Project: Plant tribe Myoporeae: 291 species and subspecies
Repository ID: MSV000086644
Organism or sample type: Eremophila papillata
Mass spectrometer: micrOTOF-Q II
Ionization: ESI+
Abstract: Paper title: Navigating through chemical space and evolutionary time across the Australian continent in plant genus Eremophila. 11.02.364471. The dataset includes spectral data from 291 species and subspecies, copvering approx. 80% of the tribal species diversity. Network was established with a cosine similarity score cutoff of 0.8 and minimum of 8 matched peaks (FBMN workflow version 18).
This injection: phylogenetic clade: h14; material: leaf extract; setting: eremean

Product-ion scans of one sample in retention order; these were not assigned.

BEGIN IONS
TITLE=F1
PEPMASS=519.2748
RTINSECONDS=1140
69.0701 6
83.0861 12
109.0996 10
111.0795 21
129.0909 48
130.0935 8
181.0532 4
203.0696 23
204.0751 4
207.0677 17
219.0658 6
221.0804 100
222.0853 13
235.0960 6
243.0969 6
243.1341 5
247.1075 4
257.1174 15
271.1635 4
287.1982 7
313.1790 97
314.1833 21
331.1882 51
332.1915 12
373.2003 46
374.2047 13
391.2046 24
441.2722 5
END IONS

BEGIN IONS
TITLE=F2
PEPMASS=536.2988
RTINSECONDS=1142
69.0703 8
83.0861 15
109.1017 9
111.0802 28
111.1129 9
129.0912 73
131.0489 20
163.0449 9
203.0703 13
207.0669 18
221.0821 100
222.0819 20
233.0779 7
235.0966 9
237.0847 8
247.1001 10
257.1158 7
287.1982 15
313.1790 72
314.1786 24
329.1683 11
331.1918 77
332.1890 20
373.1985 49
374.2027 17
391.2053 22
392.2264 11
441.2665 27
END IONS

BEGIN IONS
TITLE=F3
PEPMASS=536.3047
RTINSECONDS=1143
69.0678 7
83.0858 15
109.1011 7
111.0808 19
129.0901 65
131.0482 13
155.0687 8
201.0592 7
203.0733 22
207.0616 22
221.0819 100
222.0885 13
237.0785 9
257.1206 17
285.1829 7
287.2003 16
313.1778 97
314.1832 24
329.1805 8
331.1891 82
332.1933 22
373.1984 59
373.3416 9
374.2101 26
375.2179 10
391.2079 33
441.2585 12
501.2649 8
END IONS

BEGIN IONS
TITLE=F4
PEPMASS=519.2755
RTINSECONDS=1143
69.0695 8
83.0842 10
109.1018 7
111.0798 18
129.0919 52
130.0952 7
203.0719 25
207.0664 19
208.0711 4
219.0670 4
221.0807 98
222.0881 10
231.1403 4
233.0782 4
235.0925 5
247.0944 7
257.1168 16
271.1658 4
275.1228 5
287.1988 5
313.1779 100
314.1837 26
331.1904 57
332.1949 13
373.2017 52
374.2030 15
391.2123 19
392.2086 4
END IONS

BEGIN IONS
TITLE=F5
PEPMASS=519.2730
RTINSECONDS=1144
69.0688 7
83.0854 14
97.1034 3
109.1028 8
111.0806 18
129.0916 46
203.0685 25
205.0850 4
207.0668 16
208.0653 4
219.0639 5
221.0811 100
222.0861 16
231.1042 4
231.1389 5
235.0979 6
247.0953 6
257.1187 16
258.1218 4
275.1275 6
287.2001 6
313.1797 100
314.1842 20
331.1884 49
332.1900 13
373.2025 49
374.2047 12
391.2102 18
END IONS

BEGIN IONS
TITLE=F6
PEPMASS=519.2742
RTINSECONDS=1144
69.0688 4
83.0839 12
109.1005 6
111.0813 21
129.0915 48
130.0944 6
189.0556 3
203.0699 20
207.0652 15
208.0698 4
219.0622 4
221.0816 97
222.0871 12
235.0986 5
247.0970 7
257.1174 13
271.1648 7
275.1244 4
287.1914 4
295.1748 4
313.1788 100
314.1842 25
331.1906 52
332.1950 9
373.1995 52
374.2097 15
391.2119 17
392.2113 4
END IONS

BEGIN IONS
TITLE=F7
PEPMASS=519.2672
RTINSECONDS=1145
83.0842 14
109.1012 5
111.0807 14
129.0912 44
130.0955 4
189.0554 5
203.0697 22
204.0744 4
207.0646 15
217.0921 4
219.0646 6
221.0804 94
222.0867 7
235.0926 5
243.1021 5
247.0977 5
257.1188 14
258.1205 4
275.1287 6
287.2015 6
313.1815 100
314.1859 16
331.1893 49
332.1886 10
373.1985 47
374.2116 10
391.2098 15
441.2727 4
END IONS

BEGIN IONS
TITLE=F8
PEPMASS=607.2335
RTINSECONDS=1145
547.4092 77
583.2214 100
END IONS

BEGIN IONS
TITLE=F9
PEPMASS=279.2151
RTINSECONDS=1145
67.0550 50
68.0564 7
69.0673 11
79.0528 12
81.0701 100
83.0862 5
93.0683 8
95.0863 80
96.0873 5
109.1015 38
119.0842 8
123.1150 15
133.1032 5
137.1330 7
173.1380 6
187.1477 6
199.1014 6
END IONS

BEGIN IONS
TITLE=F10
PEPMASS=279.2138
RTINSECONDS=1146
67.0542 75
69.0695 7
79.0506 7
81.0696 100
82.0726 8
93.0698 9
95.0857 85
97.0997 11
107.0803 5
109.1000 52
110.1034 6
111.0841 7
123.1181 20
131.0759 10
135.1148 6
178.1661 5
END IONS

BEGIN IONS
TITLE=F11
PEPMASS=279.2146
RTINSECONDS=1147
67.0544 65
69.0698 11
74.9164 6
79.0540 5
81.0693 100
83.0859 7
93.0677 8
95.0858 64
97.0685 4
105.0709 5
107.0852 11
109.1010 49
110.1051 5
121.1013 5
123.1197 11
149.1321 6
164.1938 5
END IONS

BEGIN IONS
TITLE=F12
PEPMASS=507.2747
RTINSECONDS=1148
71.0866 8
99.0806 42
109.0999 5
203.0717 17
205.0851 5
207.0651 17
219.0655 5
221.0809 72
222.0858 9
231.1085 5
235.0959 7
243.1363 6
245.1164 6
247.0991 8
257.1179 13
275.1283 6
285.1803 5
287.1996 6
313.1801 100
314.1867 17
331.1915 73
332.1918 21
373.2012 51
374.2052 12
391.2159 16
392.2173 7
429.2646 49
430.2689 16
END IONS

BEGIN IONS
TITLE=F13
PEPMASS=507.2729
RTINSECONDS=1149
71.0851 16
99.0807 45
109.1013 5
117.0909 6
203.0725 15
207.0677 14
219.0660 6
221.0809 81
222.0816 9
233.0848 5
243.1084 4
245.1186 5
247.0975 10
257.1155 15
271.1709 5
285.1838 4
287.1989 8
313.1794 100
314.1840 23
331.1901 61
332.1950 12
373.1997 50
374.2029 14
391.2122 20
392.2179 5
429.2622 42
430.2700 14
447.2728 4
END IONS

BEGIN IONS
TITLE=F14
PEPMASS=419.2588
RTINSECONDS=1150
67.0524 7
71.0857 6
81.0685 7
99.0821 9
109.0986 14
117.0935 22
139.0330 5
165.1748 4
175.0716 6
177.0880 6
179.0721 6
191.0706 7
193.0844 44
194.0899 5
201.0963 5
218.0947 4
229.1256 5
231.0995 6
268.1732 4
286.1887 5
301.1816 14
302.1763 5
303.1959 100
304.2050 17
305.1845 5
319.1926 4
417.2614 7
END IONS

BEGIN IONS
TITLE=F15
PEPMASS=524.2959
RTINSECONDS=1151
71.0859 7
99.0817 40
104.1063 14
203.0724 8
207.0687 25
221.0821 77
222.0833 12
233.0838 7
247.0996 10
257.1159 9
287.1992 12
295.1682 7
313.1790 100
314.1824 26
331.1914 67
332.1924 28
333.1835 9
373.1996 60
374.2086 13
391.2128 46
392.2035 7
428.3185 8
429.2607 61
430.2711 21
446.2594 10
447.2726 9
489.2809 30
490.2966 14
END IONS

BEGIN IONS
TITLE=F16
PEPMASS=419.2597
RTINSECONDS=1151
71.0851 11
81.0699 3
99.0791 9
109.1013 7
117.0907 14
147.0774 4
175.0778 3
179.0650 8
191.0734 4
193.0852 52
194.0897 10
205.0863 5
217.0825 6
218.0901 5
219.0960 6
285.1864 10
301.1809 6
302.1852 4
303.1946 100
304.2015 22
305.2016 9
319.1783 3
321.1967 3
417.2506 6
END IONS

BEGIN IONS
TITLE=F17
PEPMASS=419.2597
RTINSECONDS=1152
71.0848 7
81.0694 6
99.0815 13
109.1018 7
117.0941 16
175.0763 6
193.0853 48
194.0876 7
218.0871 4
219.0990 4
231.0984 4
285.1812 4
301.1812 6
303.1942 100
304.1967 21
417.2609 4
END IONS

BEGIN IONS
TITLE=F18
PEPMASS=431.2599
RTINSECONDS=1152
69.0716 7
81.0692 6
83.0839 34
95.0848 5
109.1050 11
111.0796 23
129.0910 40
153.0597 5
191.0717 7
193.0874 38
194.0916 9
201.1026 4
217.0863 5
219.1367 6
246.1434 5
274.2021 4
301.1839 8
302.1897 7
303.1947 100
304.1966 18
363.0515 5
429.2678 5
END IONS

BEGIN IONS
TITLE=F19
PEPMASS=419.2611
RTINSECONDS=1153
69.0693 3
71.0858 8
81.0696 6
99.0821 9
109.0991 6
117.0909 18
179.0747 3
193.0858 45
194.0868 8
217.0882 6
219.1097 4
285.1839 7
301.1813 6
303.1950 100
304.1982 27
305.2024 4
417.2701 5
END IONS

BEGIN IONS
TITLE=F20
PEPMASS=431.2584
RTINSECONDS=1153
69.0705 6
83.0845 25
89.0584 6
105.0756 4
109.1005 14
110.1066 4
111.0811 41
112.0841 5
121.0976 4
129.0903 51
130.0963 5
139.0365 7
163.0366 6
175.0787 5
193.0856 61
194.0915 6
201.0871 8
217.0825 12
219.1008 7
247.1380 6
274.1958 4
285.1879 8
301.1849 10
302.1813 4
303.1962 100
304.1917 21
388.2639 5
429.2642 5
END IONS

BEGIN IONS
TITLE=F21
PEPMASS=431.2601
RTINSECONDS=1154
69.0705 10
83.0855 33
95.0852 5
98.9839 4
109.0986 16
111.0802 32
129.0912 53
130.1000 7
173.0628 4
175.0759 5
177.0902 6
179.0681 4
191.0698 4
193.0853 52
194.0912 7
207.0950 4
217.0909 4
218.1031 4
219.1172 4
231.0993 4
259.1494 3
285.2176 4
301.1802 13
303.1960 100
304.1970 27
399.3078 3
415.2309 3
END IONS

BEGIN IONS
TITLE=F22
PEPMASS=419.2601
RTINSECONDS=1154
71.0866 5
81.0705 4
99.0801 17
109.1029 6
117.0914 20
175.0750 5
179.0687 4
193.0859 52
194.0909 8
205.0822 4
217.0855 3
219.1034 4
231.1011 3
285.1872 3
301.1761 4
302.1806 4
303.1948 100
304.1945 26
417.2654 4
END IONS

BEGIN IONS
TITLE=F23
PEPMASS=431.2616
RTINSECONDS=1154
67.0525 4
69.0688 9
83.0848 32
95.0869 4
109.1012 11
111.0809 23
112.0814 4
129.0907 56
163.0534 4
175.0747 7
177.0857 4
179.0693 4
191.0728 4
193.0868 40
194.0831 10
195.1066 4
200.1407 5
205.0818 5
217.0871 3
221.0889 4
229.1207 4
285.1840 6
285.2238 5
301.1810 7
302.1842 6
303.1957 100
303.3045 5
304.1957 26
END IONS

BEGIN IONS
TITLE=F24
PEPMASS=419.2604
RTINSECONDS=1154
71.0845 9
81.0710 3
99.0821 12
109.1011 10
117.0915 19
173.0596 3
175.0737 6
177.0908 4
179.0682 4
193.0857 55
194.0884 8
217.0851 4
218.0888 4
219.1035 6
231.1068 4
285.1861 4
301.1801 5
302.1822 4
303.1957 100
304.1986 26
417.2653 5
419.2652 4
END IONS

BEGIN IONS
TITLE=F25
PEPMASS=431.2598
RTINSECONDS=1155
67.0582 3
69.0678 9
81.0698 4
83.0856 27
109.0986 7
111.0816 30
121.0964 3
129.0902 38
139.0428 4
153.0548 3
173.0780 4
175.0718 6
177.1046 3
179.0679 5
193.0863 31
194.0908 6
215.1073 3
217.0994 8
219.0906 3
229.1233 3
285.1826 5
301.1769 7
301.2296 3
302.1864 6
303.1960 100
304.1982 21
319.2182 6
429.2701 4
END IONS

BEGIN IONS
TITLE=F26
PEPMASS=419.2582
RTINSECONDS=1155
71.0848 5
99.0816 8
109.1020 8
117.0919 18
175.0727 7
193.0860 44
194.0885 4
219.0999 3
231.0999 5
285.1790 6
301.1758 5
303.1953 100
304.1971 20
END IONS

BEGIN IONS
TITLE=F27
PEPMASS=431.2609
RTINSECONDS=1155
69.0422 8
83.0858 31
109.0966 6
111.0791 41
129.0894 42
151.0395 5
171.1128 5
175.0785 10
189.1311 5
193.0866 35
194.0855 10
214.1145 5
217.0768 8
219.0915 6
231.1074 6
273.2166 6
285.1819 9
301.1753 12
302.1860 6
303.1961 100
304.1991 26
END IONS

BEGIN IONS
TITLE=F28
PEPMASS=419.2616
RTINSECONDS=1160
99.0805 5
109.1042 5
117.0903 21
175.0809 4
179.0665 3
193.0855 44
194.0971 4
205.0863 4
217.0831 3
219.1044 3
231.1096 4
285.1826 7
301.1951 3
303.1939 100
304.2019 15
END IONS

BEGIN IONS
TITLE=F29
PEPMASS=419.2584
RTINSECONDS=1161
67.0545 4
69.0685 4
71.0859 7
89.0628 4
95.0830 3
99.0811 17
107.0858 3
109.1001 12
117.0927 19
175.0764 7
179.0722 4
185.0925 3
192.0802 6
193.0865 55
194.0895 10
205.0905 4
218.0881 4
219.1050 3
234.1338 3
257.1957 3
274.1838 3
285.1809 8
301.1829 7
302.1843 4
303.1965 100
304.1987 32
305.2036 4
417.2663 4
END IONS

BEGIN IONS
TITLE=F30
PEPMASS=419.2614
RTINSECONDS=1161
69.0706 4
89.0622 5
99.0804 7
109.1014 9
117.0891 21
153.0579 3
171.1167 3
175.0770 4
179.0700 3
192.0756 3
193.0846 52
194.0860 8
205.0870 7
217.0853 6
231.1025 3
245.1158 3
285.1868 6
301.1762 4
302.1834 3
303.1957 100
304.1968 25
319.1934 4
417.2654 4
END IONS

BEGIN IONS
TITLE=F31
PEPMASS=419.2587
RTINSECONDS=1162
67.0549 5
99.0804 8
109.1074 3
117.0903 15
175.0714 4
176.0729 3
193.0861 50
194.0870 8
205.0853 8
217.0852 5
218.0971 4
219.0984 3
285.1906 3
301.1778 5
302.1817 5
303.1944 100
304.2007 19
417.2617 3
419.2613 3
END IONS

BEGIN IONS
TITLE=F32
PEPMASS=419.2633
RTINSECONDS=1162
67.0553 5
71.0857 4
95.0845 3
99.0829 8
109.1033 8
117.0893 20
139.0377 6
163.0358 4
175.0781 4
179.0692 4
193.0860 47
194.0880 11
201.0910 3
205.0798 3
215.1096 3
217.0887 6
218.0886 6
285.1920 5
301.1841 6
302.1854 3
303.1940 100
304.1985 21
417.2628 5
END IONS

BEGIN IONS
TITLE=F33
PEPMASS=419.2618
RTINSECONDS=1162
71.0859 5
99.0782 5
109.0990 8
117.0923 13
147.0841 3
191.0667 4
193.0856 46
194.0853 6
217.0811 3
218.0922 4
227.1100 4
268.2014 3
285.1799 4
301.1800 7
302.1759 3
303.1934 100
304.1982 26
305.2191 4
322.2035 4
END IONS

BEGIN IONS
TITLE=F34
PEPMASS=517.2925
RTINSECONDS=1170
83.0913 6
93.0711 6
95.0498 8
109.0652 9
111.0821 25
129.0907 6
151.1122 100
152.1113 11
203.0677 10
207.0691 7
221.0778 23
221.1064 17
275.1344 7
275.1817 6
311.1839 7
313.1773 22
314.1881 7
329.1649 9
331.1928 29
332.1923 6
499.3444 5
END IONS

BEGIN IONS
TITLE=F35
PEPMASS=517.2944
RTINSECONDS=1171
69.0689 8
81.0323 8
81.0667 9
83.0504 7
95.0488 8
95.0816 4
107.0807 6
111.0838 6
123.1222 7
133.1020 5
151.1120 100
152.1168 25
169.1236 4
170.1171 4
203.0713 13
203.1313 4
207.0632 7
219.0683 6
221.0800 17
222.0903 5
287.2432 5
313.1797 18
313.2516 6
331.1885 21
332.1979 9
349.1920 6
481.2827 4
501.3153 4
END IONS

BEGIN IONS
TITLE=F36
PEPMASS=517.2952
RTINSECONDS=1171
81.0325 16
81.0716 5
83.0454 4
93.0709 3
95.0485 9
95.1131 3
107.0888 3
109.0662 3
111.0815 3
133.0988 7
151.1119 100
152.1149 10
169.1219 3
203.0692 8
207.0684 7
221.0824 17
229.0826 3
275.1189 5
285.1745 3
287.1973 4
313.1797 15
314.1856 5
329.2319 4
331.1881 23
332.2011 5
481.2982 5
481.3593 4
END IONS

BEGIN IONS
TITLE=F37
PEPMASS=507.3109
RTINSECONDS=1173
69.0694 6
71.0855 6
81.0697 17
95.0883 7
109.1033 7
123.1172 42
201.0551 7
203.0712 22
205.0797 6
207.0647 16
217.1548 6
221.0817 95
222.0822 6
235.0958 7
257.1172 6
275.1247 8
301.1774 8
313.1803 47
314.1829 19
316.1967 6
331.1921 100
332.1935 27
349.1971 17
431.2716 24
471.3137 14
471.4001 9
472.3027 11
489.3250 11
END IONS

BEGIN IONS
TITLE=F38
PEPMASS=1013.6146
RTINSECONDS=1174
331.1988 4
349.2047 5
471.3188 11
487.3279 4
489.3251 85
490.3241 29
490.3819 8
491.3145 5
505.3578 5
507.3304 100
508.3367 31
509.3480 5
END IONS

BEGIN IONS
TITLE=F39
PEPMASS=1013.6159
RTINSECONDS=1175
221.0768 3
331.2025 6
332.1977 4
349.1974 4
350.2242 3
471.3123 6
487.3321 4
489.3195 95
489.5102 3
490.3226 27
491.3235 5
505.3410 4
506.3974 4
507.3311 100
507.4866 4
508.3322 30
509.3480 4
END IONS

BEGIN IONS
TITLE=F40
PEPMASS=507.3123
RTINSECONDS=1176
67.0544 4
81.0695 18
123.1175 37
124.1198 3
159.1413 6
201.0505 4
203.0711 16
205.0879 4
207.0662 11
219.0664 5
221.0796 85
222.0827 11
231.1372 4
247.0925 4
257.1187 5
275.1303 9
287.2048 5
313.1780 52
314.1801 11
315.1979 6
331.1915 100
332.1946 21
349.1965 14
350.1998 4
431.2719 4
471.3077 9
472.3161 4
489.3204 6
END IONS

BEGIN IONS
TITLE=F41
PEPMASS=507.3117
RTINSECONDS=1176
81.0699 11
109.0996 6
123.1173 37
124.1205 5
159.1381 5
203.0695 14
205.0843 4
207.0656 14
221.0807 87
222.0870 14
233.0751 7
235.0986 4
243.0985 4
247.0983 8
257.1158 6
275.1265 8
287.2104 9
313.1795 49
314.1833 11
315.1932 6
331.1892 100
332.1968 21
333.2024 4
349.1974 12
471.3119 12
472.3095 7
489.3161 7
490.3180 4
END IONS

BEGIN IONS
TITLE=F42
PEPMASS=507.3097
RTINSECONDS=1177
67.0548 4
81.0691 13
123.1172 38
124.1186 5
189.0630 5
203.0687 16
204.0943 5
205.0865 4
207.0662 15
221.0814 86
222.0826 15
231.1038 4
247.0954 9
257.1210 6
275.1293 8
287.2062 10
313.1790 54
314.1846 13
315.1982 6
331.1902 100
332.1942 28
333.2006 5
349.1987 14
431.2832 4
471.3065 16
472.3069 4
489.3405 7
490.3329 4
END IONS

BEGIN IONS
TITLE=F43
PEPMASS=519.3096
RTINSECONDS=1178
109.1013 35
110.0993 7
151.1158 14
189.0890 8
203.0723 12
205.0858 56
206.0955 8
221.0818 13
227.1384 15
229.1309 13
231.1039 7
241.1189 15
241.1511 13
255.1607 13
269.1854 10
297.1853 100
298.1877 40
299.1964 12
313.1850 11
315.1919 27
316.1989 12
331.1868 18
332.1945 8
357.2096 64
358.2071 25
375.2185 44
376.2247 21
441.3034 10
END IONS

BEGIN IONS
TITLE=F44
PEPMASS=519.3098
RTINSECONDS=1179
109.0995 40
110.1044 6
151.1126 9
187.0759 9
189.0915 7
191.0698 9
203.0712 10
205.0861 36
206.0914 8
221.0789 13
227.1438 16
229.1236 6
231.1048 6
241.1242 11
243.1388 7
255.1686 10
269.2027 8
279.1680 6
297.1832 100
298.1945 14
313.1812 14
314.1817 6
315.1950 20
331.1953 17
357.2051 51
358.2170 12
375.2153 25
376.2098 8
END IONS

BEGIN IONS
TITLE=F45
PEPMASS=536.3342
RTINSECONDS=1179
109.1015 31
131.0398 7
191.0644 9
203.0647 11
205.0858 37
215.1157 10
227.1438 14
229.1153 9
241.1566 15
251.7342 7
255.1702 13
256.1413 7
259.1310 12
269.1860 7
280.1884 7
287.1574 7
297.1841 74
298.1899 16
315.1931 35
357.2045 100
358.2130 26
375.2177 76
376.2111 11
376.2635 13
377.2134 8
441.2898 9
501.3281 24
502.3725 9
END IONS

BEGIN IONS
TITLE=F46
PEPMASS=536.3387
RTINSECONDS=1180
109.1014 31
189.0973 11
191.0745 16
199.0992 5
205.0862 35
233.1199 7
241.1251 10
241.1549 15
255.1711 8
271.1987 6
287.1650 6
297.1858 83
298.1859 21
299.2115 6
315.1943 32
316.2121 11
357.2065 100
358.2062 40
359.2173 9
375.2192 56
376.2179 21
441.2922 8
500.2791 5
501.3218 20
502.3123 9
503.3090 7
END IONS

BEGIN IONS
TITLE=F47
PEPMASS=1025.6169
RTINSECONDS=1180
315.1952 5
331.1802 8
350.1884 5
373.1945 6
375.2160 7
442.3307 5
483.3245 8
484.3505 5
489.3198 39
490.3261 17
501.3235 94
502.3202 30
507.3236 40
508.3534 10
519.3340 100
520.3340 36
520.4300 14
521.3433 9
END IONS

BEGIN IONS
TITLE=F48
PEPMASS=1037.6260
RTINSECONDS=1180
315.1974 4
331.1924 3
357.2057 6
361.7314 3
374.2122 3
375.2162 4
376.2223 4
422.6720 4
483.3022 7
484.3231 4
501.3268 85
501.4969 3
502.3247 29
503.3215 7
504.3383 3
517.2992 4
519.3295 100
520.3390 29
521.3461 4
END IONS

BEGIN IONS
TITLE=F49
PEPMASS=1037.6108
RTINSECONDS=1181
331.1841 4
349.1972 3
357.2002 9
375.2128 5
501.3170 100
502.3259 27
502.4422 6
503.3275 4
519.3298 82
520.3344 22
530.3593 4
END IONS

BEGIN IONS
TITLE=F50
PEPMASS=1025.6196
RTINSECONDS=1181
215.1180 4
313.1727 6
331.1878 7
349.1992 5
375.2121 6
375.2521 5
471.2956 8
472.3114 5
475.2097 4
483.3190 8
489.3180 37
490.3270 11
491.3005 4
501.3181 100
502.3223 30
502.3966 8
503.3436 7
507.3268 54
508.3339 20
519.3295 84
520.3319 38
520.4243 13
521.3364 5
741.1009 4
852.0102 5
END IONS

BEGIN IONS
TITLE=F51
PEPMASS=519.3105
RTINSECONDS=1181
109.1011 46
135.1165 7
151.1116 8
189.0921 7
191.0665 9
203.0723 19
205.0868 46
207.0659 7
221.0798 36
227.1401 10
231.1022 11
241.1555 13
255.1709 10
257.1129 7
287.1970 10
297.1839 100
298.1843 17
313.1782 36
314.1792 11
315.1907 31
331.1895 33
332.1935 7
357.2067 50
358.2064 14
373.1932 10
375.2157 34
376.2226 8
483.3125 10
END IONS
